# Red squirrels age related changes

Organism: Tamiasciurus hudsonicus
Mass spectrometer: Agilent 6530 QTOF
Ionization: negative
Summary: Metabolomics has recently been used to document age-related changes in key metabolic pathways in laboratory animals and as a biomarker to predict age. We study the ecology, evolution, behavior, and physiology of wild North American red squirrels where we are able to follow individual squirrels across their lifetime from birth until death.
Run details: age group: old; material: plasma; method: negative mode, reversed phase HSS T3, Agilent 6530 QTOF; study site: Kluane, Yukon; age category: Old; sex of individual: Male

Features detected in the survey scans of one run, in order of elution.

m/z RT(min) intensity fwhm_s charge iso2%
567.317 20.49 5.0e3 11 1 13
475.306 20.51 3.6e3 5 1 -
160.842 20.51 2.6e3 9 - -
279.198 20.51 2.3e3 6 - -
612.319 20.53 9.7e3 5 1 11
817.436 20.53 4.8e3 4 1 15
533.199 20.53 4.1e3 5 1 -
162.839 20.53 2.5e3 10 - -
523.164 20.53 2.1e3 5 1 -
581.332 20.53 1.7e3 8 - -
433.201 20.53 7.7e3 5 1 34
455.183 20.53 7.4e3 5 1 35
527.180 20.53 2.6e3 4 1 -
173.925 20.53 1.7e3 9 - -
497.149 20.54 3.5e3 5 1 28
596.287 20.54 2.2e3 4 1 -
311.222 20.55 8.3e3 5 1 -
627.375 20.55 7.8e3 5 1 11
485.259 20.55 4.8e3 14 1 -
635.341 20.56 2.1e3 5 1 -
347.200 20.57 1.8e3 6 - -
407.281 20.59 2.5e3 5 1 -
479.266 20.59 2.1e3 9 1 -
136.892 20.59 1.7e3 83 - -
651.374 20.60 5.5e3 5 1 -
317.211 20.60 1.9e3 9 1 -
623.379 20.61 5.6e3 5 1 10
467.313 20.61 1.8e3 4 1 -
389.220 20.62 3.3e3 6 1 -
243.195 20.64 2.4e3 5 - -
426.135 20.65 3.9e3 4 1 -
134.893 20.65 3.2e3 27 - -
309.207 20.66 2.4e3 5 1 -
315.248 20.68 2.4e3 7 - -
315.197 20.69 3.6e3 5 - -
427.262 20.69 2.7e3 4 1 36
459.272 20.69 2.1e3 5 1 -
509.275 20.72 2.1e3 5 - -
287.612 20.72 1.9e3 13 - -
564.304 20.74 3.5e3 5 1 -
611.155 20.74 2.5e3 5 1 17
144.923 20.75 4.3e3 12 - -
162.838 20.75 1.8e3 12 - -
470.289 20.76 3.0e3 5 - -
102.955 20.77 1.7e3 15 - -
160.841 20.77 1.7e3 12 - -
180.973 20.78 2.6e3 21 - -
441.211 20.80 1.8e3 5 - -
293.210 20.81 2.2e3 5 1 -
229.180 20.81 1.9e3 5 - -
315.198 20.82 5.9e3 4 1 -
609.363 20.82 2.7e3 5 1 18
257.211 20.83 3.5e3 4 - -
481.280 20.83 1.8e3 6 - -
444.332 20.83 1.7e3 6 - -
253.180 20.84 3.6e3 4 1 -
345.099 20.84 3.2e3 5 1 -
349.233 20.84 1.9e3 3 1 -
595.384 20.86 3.5e3 5 1 11
269.212 20.86 2.5e3 9 1 -
383.238 20.87 2.5e3 5 - -
383.241 20.88 2.5e3 4 - -
351.230 20.88 7.6e3 5 1 33
397.201 20.88 7.0e3 5 1 39
461.148 20.88 5.2e3 5 1 19
491.182 20.88 3.0e3 5 - -
745.436 20.89 6.9e3 4 1 14
389.218 20.89 6.2e3 9 1 -
444.146 20.89 2.8e3 4 - -
419.182 20.90 6.5e3 5 1 35
497.199 20.90 4.1e3 6 1 -
855.511 20.91 1.9e3 5 1 22
621.364 20.93 2.4e3 7 1 -
561.265 20.94 1.8e3 7 1 -
481.275 20.96 2.1e3 5 - -
517.374 20.97 2.2e3 4 1 -
470.289 20.98 2.0e3 4 - -
498.284 20.98 4.1e3 5 1 11
329.232 20.98 2.0e3 6 - -
663.361 20.98 1.8e3 6 1 -
584.357 21.00 1.7e3 5 1 -
100.934 21.01 1.1e4 43 1 -
241.181 21.01 9.2e3 4 1 -
269.211 21.01 2.8e3 5 1 -
313.182 21.02 9.2e3 4 1 -
381.169 21.02 2.8e3 4 - -
381.222 21.03 2.2e3 5 - -
301.158 21.03 1.8e3 12 - -
242.945 21.03 1.7e3 13 - -
349.215 21.03 1.9e3 6 - -
131.945 21.07 2.1e3 29 - -
723.452 21.07 1.7e3 4 1 -
429.212 21.08 7.0e3 4 1 -
397.218 21.08 2.4e3 4 - -
419.183 21.08 2.2e3 4 - -
497.198 21.08 1.7e3 3 - -
376.226 21.08 9.7e3 3 - -
475.236 21.08 6.8e3 3 1 13
134.893 21.08 3.2e3 24 - -
573.438 21.08 3.1e3 4 1 -
